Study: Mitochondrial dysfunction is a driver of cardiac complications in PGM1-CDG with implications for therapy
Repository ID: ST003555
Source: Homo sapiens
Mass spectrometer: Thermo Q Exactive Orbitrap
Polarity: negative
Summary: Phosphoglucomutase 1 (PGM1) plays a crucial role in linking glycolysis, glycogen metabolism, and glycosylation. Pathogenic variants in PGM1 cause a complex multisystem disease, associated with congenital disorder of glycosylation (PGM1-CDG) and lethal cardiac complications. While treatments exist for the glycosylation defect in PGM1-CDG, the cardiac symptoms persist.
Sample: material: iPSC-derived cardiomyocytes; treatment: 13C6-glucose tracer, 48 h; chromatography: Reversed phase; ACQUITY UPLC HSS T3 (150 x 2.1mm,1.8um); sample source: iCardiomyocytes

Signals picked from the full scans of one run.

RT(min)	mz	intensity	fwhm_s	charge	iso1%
11.26	332.199	4.7e5	59	-	-
11.27	353.161	6.7e5	153	-	-
11.29	96.970	1.1e7	11	-	-
11.32	96.970	1.0e7	3	-	-
11.32	116.921	3.7e6	11	-	-
11.33	155.002	9.4e6	6	-	-
11.33	390.231	6.2e5	63	-	-
11.35	362.050	4.7e5	14	-	-
11.36	101.024	9.1e6	54	-	-
11.36	119.035	5.9e6	10	-	-
11.38	352.158	5.2e6	158	-	-
11.40	173.910	5.4e5	219	-	-
11.45	155.002	9.8e6	6	-	-
11.46	119.035	6.7e6	34	-	-
11.46	158.119	5.4e6	222	-	-
11.46	116.921	3.9e6	17	-	-
11.46	176.909	8.3e5	214	-	-
11.48	130.944	1.4e7	12	-	-
11.50	101.025	1.1e7	7	-	-
11.50	204.088	2.0e6	35	-	-
11.51	103.040	1.6e7	6	-	-
11.51	87.045	1.4e7	8	-	-
11.52	230.176	6.0e5	194	-	-
11.65	130.944	1.5e7	7	-	-
11.65	155.002	8.8e6	7	-	-
11.65	234.135	2.0e6	139	-	-
11.65	153.019	7.2e5	35	-	-
11.65	232.979	6.7e5	180	-	-
11.65	158.893	6.6e5	96	-	-
11.66	132.924	4.7e6	141	-	-
11.66	159.122	5.3e5	212	-	-
11.68	103.040	1.4e7	3	-	-
11.68	99.926	2.8e6	214	-	-
11.69	130.944	1.6e7	13	-	-
11.69	132.924	5.0e6	2	-	-
11.69	116.921	4.2e6	13	-	-
11.72	103.040	1.4e7	2	-	-
11.73	212.075	8.9e6	76	-	-
11.73	100.934	7.2e6	23	-	-
11.74	101.024	1.7e7	2	-	-
11.76	100.934	7.1e6	3	-	-
11.76	195.044	2.9e6	15	-	-
11.77	155.002	8.7e6	5	-	-
11.77	156.067	1.8e6	47	-	-
11.77	192.034	6.0e5	14	-	-
11.83	100.934	7.1e6	17	-	-
11.83	184.062	6.4e5	41	-	-
11.85	155.002	8.7e6	11	-	-
11.85	122.025	3.8e6	40	-	-
11.85	172.958	3.1e6	197	-	-
11.92	211.022	5.0e5	55	-	-
11.94	130.944	1.4e7	5	-	-
11.94	118.041	4.8e6	3	-	-
11.94	233.103	5.0e5	75	-	-
11.99	118.041	9.0e6	3	-	-
12.03	300.106	7.8e5	16	-	-
12.04	118.041	1.2e7	5	1	7
12.06	119.035	5.0e6	7	-	-
12.13	130.944	1.5e7	20	-	-
12.13	100.934	7.1e6	3	-	-
12.13	132.924	4.5e6	34	-	-
12.13	121.030	4.3e6	20	-	-
12.13	116.921	4.1e6	23	-	-
12.13	141.056	8.6e5	53	-	-
12.17	87.009	1.6e7	17	-	-
12.20	87.009	1.5e7	2	-	-
12.20	200.166	1.6e6	96	-	-
12.21	155.002	8.3e6	16	-	-
12.21	100.934	7.3e6	9	-	-
12.21	145.051	1.6e6	56	1	7
12.21	171.066	1.3e6	41	-	-
12.23	346.055	9.5e5	16	-	-
12.23	227.041	8.0e5	111	-	-
12.24	351.072	8.2e5	15	1	31
12.29	114.093	2.9e6	71	-	-
12.32	100.934	7.0e6	5	-	-
12.32	99.045	3.6e6	22	-	-
12.32	117.056	3.4e6	9	-	-
12.34	132.924	4.7e6	9	-	-
12.34	172.098	4.2e6	155	1	8
12.34	116.921	4.0e6	9	-	-
12.34	183.028	3.4e6	56	-	-
12.34	188.093	1.3e6	49	-	-
12.34	150.056	9.8e5	208	-	-
12.34	168.067	7.4e5	135	-	-
12.34	118.030	7.4e5	234	-	-
12.34	202.072	6.5e5	47	-	-
12.34	189.077	6.1e5	85	-	-
12.34	133.924	5.9e5	180	-	-
12.34	134.025	5.0e5	88	-	-
12.35	94.030	2.4e6	194	1	6
12.35	162.020	9.0e5	13	-	-
12.35	141.056	8.6e5	10	-	-
12.35	122.061	6.7e5	151	-	-
12.39	119.035	4.7e6	5	-	-
12.39	147.030	5.0e5	35	-	-
12.40	102.028	1.7e6	50	1	14
12.41	218.140	9.8e6	206	1	12
12.41	155.002	7.9e6	9	-	-
12.45	187.061	6.9e5	108	-	-
